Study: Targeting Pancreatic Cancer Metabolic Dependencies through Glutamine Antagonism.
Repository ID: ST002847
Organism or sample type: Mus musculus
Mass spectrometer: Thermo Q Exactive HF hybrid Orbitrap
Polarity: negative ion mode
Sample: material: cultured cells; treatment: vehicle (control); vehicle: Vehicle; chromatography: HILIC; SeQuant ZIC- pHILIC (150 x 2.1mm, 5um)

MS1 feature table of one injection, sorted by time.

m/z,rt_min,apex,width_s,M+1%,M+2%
146.045,6.54,1.5e5,11,-,-
194.024,6.54,9.6e4,15,-,-
173.092,6.54,4.6e4,41,-,-
166.018,6.57,3.2e4,13,-,-
78.061,6.57,2.6e4,9,-,-
82.939,6.59,1.2e5,5,-,-
111.040,6.59,9.8e4,8,-,-
166.092,6.59,6.9e4,9,-,-
190.017,6.59,5.6e4,9,-,-
434.140,6.59,4.1e4,20,22,-
243.129,6.59,4.1e4,10,-,-
78.083,6.59,3.2e4,10,-,-
78.072,6.59,2.8e4,9,-,-
110.997,6.62,1.3e5,7,-,-
84.936,6.62,1.1e5,6,-,-
84.964,6.62,6.8e4,8,-,-
242.992,6.62,5.1e4,7,-,-
122.011,6.62,3.2e4,14,-,-
78.084,6.62,2.7e4,6,-,-
78.073,6.62,2.5e4,14,-,-
112.022,6.66,1.6e5,19,-,-
181.050,6.66,6.5e4,19,-,-
203.834,6.66,4.5e4,114,-,-
122.011,6.66,4.2e4,10,-,-
187.108,6.66,3.0e4,14,-,-
227.091,6.66,2.8e4,72,-,-
84.964,6.69,1.3e5,7,-,-
454.149,6.69,7.2e4,20,19,-
166.093,6.69,7.1e4,7,-,-
121.989,6.69,6.3e4,14,-,-
243.131,6.69,6.3e4,7,-,-
121.967,6.69,4.2e4,8,-,-
327.132,6.69,4.0e4,14,-,-
91.037,6.69,3.2e4,24,-,-
91.005,6.69,3.1e4,6,-,-
84.008,6.69,3.0e4,196,-,-
265.043,6.71,1.2e5,17,-,-
188.897,6.71,2.7e4,10,-,-
84.936,6.74,1.3e5,8,-,-
78.084,6.74,4.5e4,17,-,-
78.073,6.74,4.4e4,8,-,-
78.061,6.74,4.0e4,13,-,-
834.619,6.74,3.7e4,266,-,-
84.964,6.76,8.8e4,8,-,-
242.994,6.76,6.2e4,17,-,-
200.055,6.76,6.0e4,23,-,-
110.023,6.76,5.7e4,16,-,-
487.955,6.76,3.0e4,28,-,-
111.039,6.78,1.1e5,14,-,-
487.130,6.78,7.8e4,17,-,-
205.832,6.78,4.7e4,130,15,-
110.024,6.78,4.6e4,24,-,-
121.966,6.78,4.5e4,19,-,-
78.084,6.78,4.1e4,16,-,-
326.913,6.78,3.9e4,9,-,-
873.666,6.78,3.3e4,62,-,-
112.984,6.78,2.8e4,33,-,-
164.110,6.80,5.2e4,10,-,-
165.978,6.80,4.7e4,36,-,-
78.073,6.80,4.0e4,6,-,-
157.049,6.80,3.1e4,60,-,-
111.040,6.83,1.2e5,5,-,-
147.044,6.83,7.8e4,12,-,-
121.986,6.83,5.3e4,7,-,-
495.116,6.83,4.9e4,20,23,-
417.162,6.85,4.5e4,19,-,-
156.074,6.85,4.3e4,19,-,-
122.009,6.85,4.0e4,6,-,-
121.964,6.85,3.4e4,7,-,-
78.071,6.85,3.4e4,6,-,-
78.083,6.85,3.3e4,6,-,-
487.944,6.85,2.9e4,9,-,-
175.060,6.85,2.7e4,15,-,-
173.095,6.88,1.4e5,16,-,-
166.015,6.88,7.4e4,19,-,-
157.050,6.88,2.9e4,24,-,-
178.017,6.88,2.6e4,16,-,-
135.058,6.90,1.4e5,9,-,-
379.099,6.90,1.2e5,13,13,-
174.139,6.90,7.3e4,14,-,-
164.108,6.90,6.8e4,14,-,-
174.055,6.90,5.5e4,16,-,-
121.987,6.92,5.2e4,9,-,-
253.130,6.92,3.8e4,17,-,-
78.061,6.92,3.7e4,7,-,-
443.105,6.94,3.5e4,11,-,-
497.187,6.94,2.7e4,15,-,-
136.027,6.96,3.1e4,17,-,-
89.008,6.96,3.0e4,6,-,-
170.020,6.98,1.4e5,26,-,-
89.038,6.98,5.2e4,5,-,-
121.989,6.98,4.9e4,5,-,-
129.012,6.98,4.6e4,45,17,-
91.005,6.98,3.1e4,9,-,-
78.083,6.98,3.0e4,10,-,-
293.051,7.00,1.1e5,14,-,-
346.118,7.00,7.9e4,20,-,-
127.983,7.00,6.9e4,11,-,-
223.963,7.00,4.4e4,11,-,-
74.024,7.00,2.5e4,17,-,-
135.002,7.02,1.6e5,12,5,-
89.040,7.04,1.1e5,5,-,-
197.004,7.04,2.5e4,24,-,-
78.061,7.06,3.9e4,9,-,-
78.085,7.06,3.9e4,11,-,-
136.027,7.06,3.5e4,20,-,-
324.074,7.06,3.3e4,20,-,-
173.044,7.06,2.9e4,61,-,-
244.129,7.08,6.5e4,29,-,-
78.084,7.08,4.0e4,11,-,-
122.011,7.08,4.0e4,5,-,-
154.946,7.08,3.6e4,12,-,-
78.073,7.08,3.5e4,9,-,-
310.129,7.08,2.5e4,46,-,-
121.990,7.11,6.1e4,10,-,-
78.062,7.11,4.7e4,5,-,-
418.193,7.11,4.4e4,25,-,-
473.198,7.11,3.8e4,24,-,-
286.030,7.11,3.4e4,16,-,-
122.012,7.13,5.2e4,12,-,-
121.967,7.13,4.8e4,9,-,-
226.078,7.13,4.0e4,20,-,-
78.074,7.15,4.3e4,6,-,-
188.060,7.15,3.3e4,10,-,-
78.063,7.17,4.4e4,5,-,-
102.054,7.17,3.0e4,29,-,-
127.982,7.19,7.9e4,24,-,-
134.864,7.19,5.7e4,9,-,-
122.013,7.19,5.2e4,11,-,-
188.061,7.21,4.0e4,10,-,-
121.989,7.23,5.7e4,5,-,-
78.062,7.23,5.1e4,9,-,-
78.073,7.23,4.6e4,8,-,-
87.008,7.25,8.0e4,24,-,-
78.085,7.25,4.8e4,9,-,-
136.100,7.25,2.9e4,4,-,-
94.963,7.27,6.0e4,5,-,-
205.831,7.27,5.3e4,22,-,-
206.046,7.27,4.8e4,19,-,-
288.985,7.27,4.7e4,19,-,-
269.978,7.27,2.6e4,14,-,-
270.974,7.29,9.3e4,18,-,-
121.990,7.29,6.8e4,10,-,-
172.061,7.29,4.7e4,18,-,-
111.007,7.29,4.2e4,33,-,-
185.081,7.29,4.1e4,53,-,-
78.063,7.29,3.5e4,10,-,-
226.082,7.29,2.7e4,18,-,-
173.045,7.29,2.5e4,37,-,-
94.996,7.32,8.3e4,15,-,-
420.197,7.32,5.2e4,27,20,-
122.012,7.32,4.8e4,9,-,-
121.967,7.32,4.8e4,6,-,-
78.085,7.32,3.9e4,8,-,-
339.097,7.32,2.5e4,29,-,-
221.799,7.34,3.4e4,19,-,-
78.084,7.34,3.3e4,5,-,-
164.071,7.36,9.6e4,21,-,-
84.950,7.36,8.3e4,6,-,-
232.924,7.36,5.2e4,5,-,-
487.959,7.36,2.9e4,10,-,-
154.946,7.38,1.0e5,19,-,-
94.962,7.38,8.0e4,20,-,-
166.014,7.38,7.9e4,23,-,-
122.010,7.38,4.1e4,9,-,-
169.097,7.40,1.7e5,39,-,-
241.107,7.40,5.7e4,22,-,-
111.008,7.40,5.5e4,24,-,-
203.833,7.40,5.0e4,21,-,-
122.012,7.40,4.5e4,9,-,-
206.046,7.40,4.3e4,12,-,-
78.085,7.40,3.9e4,9,-,-
78.074,7.40,3.7e4,13,-,-
136.861,7.40,3.0e4,30,-,-
377.141,7.40,2.6e4,23,-,-
89.008,7.42,9.0e4,10,-,-
136.100,7.42,6.7e4,17,-,-
237.087,7.42,5.6e4,21,-,-
194.106,7.42,4.8e4,14,-,-
205.064,7.42,3.5e4,13,-,-
225.908,7.42,2.8e4,21,-,-
195.999,7.42,2.8e4,32,-,-
139.006,7.44,1.7e5,10,-,-
132.867,7.44,1.6e5,22,-,-
130.060,7.44,1.1e5,17,-,-
134.864,7.44,8.2e4,20,-,-
188.092,7.44,6.4e4,11,-,-
127.983,7.44,5.5e4,8,-,-
170.020,7.44,4.8e4,9,-,-
127.896,7.44,4.1e4,33,-,-
230.114,7.44,3.1e4,35,-,-
107.933,7.46,1.4e5,14,-,-
208.072,7.46,3.0e4,12,-,-
217.082,7.49,1.7e5,19,-,-
267.151,7.49,1.0e5,5,-,-
94.962,7.49,7.7e4,5,-,-
91.005,7.49,3.8e4,8,-,-
331.161,7.49,3.2e4,27,-,-
435.065,7.49,2.5e4,21,-,-
140.070,7.51,8.8e4,50,-,-
